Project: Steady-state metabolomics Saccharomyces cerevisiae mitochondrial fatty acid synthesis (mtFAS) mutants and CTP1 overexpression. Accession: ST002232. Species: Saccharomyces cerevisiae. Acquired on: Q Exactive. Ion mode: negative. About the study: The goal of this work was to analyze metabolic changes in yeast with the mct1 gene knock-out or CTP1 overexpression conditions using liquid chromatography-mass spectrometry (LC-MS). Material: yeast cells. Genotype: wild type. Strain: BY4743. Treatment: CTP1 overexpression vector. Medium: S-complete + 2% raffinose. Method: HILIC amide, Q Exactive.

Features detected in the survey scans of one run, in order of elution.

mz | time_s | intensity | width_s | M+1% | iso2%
525.143 | 770 | 3.1e6 | 4 | 22 | -
647.144 | 770 | 2.9e6 | 3 | 31 | -
482.615 | 770 | 2.6e6 | 3 | - | -
84.802 | 770 | 2.2e6 | 5 | - | -
603.088 | 770 | 1.6e6 | 4 | - | -
388.065 | 770 | 1.5e6 | 5 | - | -
587.124 | 770 | 3.3e6 | 3 | 23 | -
689.155 | 770 | 6.0e6 | 5 | 32 | -
661.160 | 770 | 4.5e6 | 3 | - | -
845.278 | 770 | 2.8e6 | 4 | - | -
275.017 | 771 | 5.2e6 | 4 | - | -
745.186 | 771 | 1.8e6 | 4 | - | -
744.190 | 772 | 2.9e6 | 7 | - | -
503.244 | 772 | 1.9e6 | 3 | - | -
131.035 | 772 | 1.4e6 | 2 | - | -
120.013 | 772 | 4.7e6 | 9 | - | -
503.544 | 772 | 1.9e6 | 3 | - | -
957.247 | 772 | 1.7e6 | 4 | - | -
716.676 | 772 | 1.4e6 | 4 | - | -
554.122 | 773 | 3.1e6 | 8 | - | -
531.156 | 773 | 1.7e6 | 8 | - | -
567.162 | 773 | 7.4e6 | 9 | - | -
661.193 | 773 | 1.8e6 | 9 | - | -
101.026 | 773 | 5.0e6 | 2 | - | -
111.927 | 773 | 2.2e6 | 10 | - | -
151.985 | 773 | 1.4e6 | 6 | - | -
89.023 | 773 | 1.5e6 | 8 | - | -
547.170 | 774 | 4.3e6 | 10 | - | -
593.157 | 774 | 3.0e6 | 8 | - | -
398.130 | 774 | 2.6e6 | 7 | - | -
1011.342 | 774 | 1.8e6 | 8 | - | -
605.195 | 774 | 5.4e6 | 8 | - | -
658.231 | 774 | 4.1e6 | 8 | 37 | -
503.548 | 774 | 2.4e6 | 8 | - | -
502.788 | 774 | 2.1e6 | 8 | - | -
251.077 | 774 | 1.5e6 | 11 | - | -
125.792 | 774 | 5.4e6 | 9 | - | -
636.198 | 774 | 2.8e6 | 5 | - | -
503.536 | 774 | 2.2e6 | 5 | - | -
591.179 | 774 | 5.1e6 | 7 | 45 | -
139.004 | 774 | 1.3e6 | 9 | - | -
111.929 | 775 | 7.5e6 | 8 | - | -
579.178 | 775 | 5.0e6 | 8 | - | -
622.220 | 775 | 2.7e6 | 1 | - | -
502.779 | 775 | 2.3e6 | 4 | - | -
649.183 | 775 | 2.2e6 | 7 | - | -
602.193 | 775 | 1.8e6 | 9 | - | -
577.162 | 775 | 3.8e6 | 4 | - | -
647.205 | 775 | 3.1e6 | 6 | - | -
119.035 | 775 | 2.9e6 | 3 | - | -
568.163 | 775 | 2.3e6 | 9 | - | -
112.040 | 775 | 3.0e6 | 7 | - | -
71.014 | 776 | 2.3e6 | 3 | - | -
621.187 | 776 | 1.3e6 | 4 | - | -
542.140 | 776 | 4.6e6 | 9 | 31 | -
621.097 | 776 | 3.0e6 | 9 | - | -
608.204 | 776 | 1.9e6 | 8 | - | -
607.182 | 776 | 1.5e6 | 6 | - | -
1010.340 | 776 | 6.6e6 | 8 | - | -
650.215 | 776 | 3.1e6 | 8 | - | -
580.183 | 776 | 2.1e6 | 4 | - | -
606.197 | 776 | 1.6e6 | 6 | - | -
503.244 | 777 | 1.9e6 | 2 | - | -
549.133 | 777 | 1.9e6 | 2 | - | -
305.069 | 777 | 5.4e6 | 8 | 34 | -
613.142 | 777 | 2.5e6 | 8 | - | -
111.009 | 777 | 6.9e6 | 4 | - | -
612.148 | 777 | 6.2e6 | 7 | - | -
304.061 | 777 | 3.8e6 | 7 | - | -
504.135 | 777 | 3.5e6 | 7 | - | -
502.777 | 777 | 2.1e6 | 5 | - | -
272.089 | 777 | 2.9e6 | 5 | - | -
428.080 | 777 | 1.7e6 | 5 | - | -
113.025 | 778 | 7.4e6 | 6 | - | -
762.208 | 778 | 3.1e6 | 8 | - | -
83.014 | 778 | 3.1e6 | 7 | - | -
673.160 | 778 | 2.2e6 | 6 | - | -
926.248 | 778 | 1.8e6 | 6 | - | -
605.152 | 778 | 1.5e6 | 4 | - | -
427.075 | 778 | 7.0e6 | 8 | - | -
96.964 | 778 | 1.8e6 | 3 | - | -
101.025 | 779 | 6.9e6 | 2 | - | -
119.035 | 779 | 2.3e6 | 3 | - | -
503.080 | 779 | 1.3e6 | 3 | - | -
563.123 | 779 | 2.1e6 | 8 | - | -
111.009 | 779 | 9.6e6 | 2 | - | -
96.960 | 779 | 9.2e6 | 3 | - | -
925.245 | 779 | 5.6e6 | 5 | 69 | -
340.993 | 779 | 2.7e6 | 6 | - | -
288.080 | 779 | 2.4e6 | 7 | - | -
306.076 | 779 | 1.6e6 | 5 | - | -
515.560 | 779 | 1.4e6 | 4 | - | -
113.025 | 779 | 8.2e6 | 2 | - | -
89.025 | 779 | 5.7e6 | 9 | - | -
504.151 | 779 | 5.4e6 | 3 | - | -
241.012 | 779 | 3.9e6 | 7 | - | -
549.123 | 779 | 1.8e6 | 4 | - | -
128.040 | 779 | 1.5e6 | 2 | - | -
756.660 | 780 | 1.9e6 | 4 | - | -
134.028 | 780 | 1.5e6 | 1 | - | -
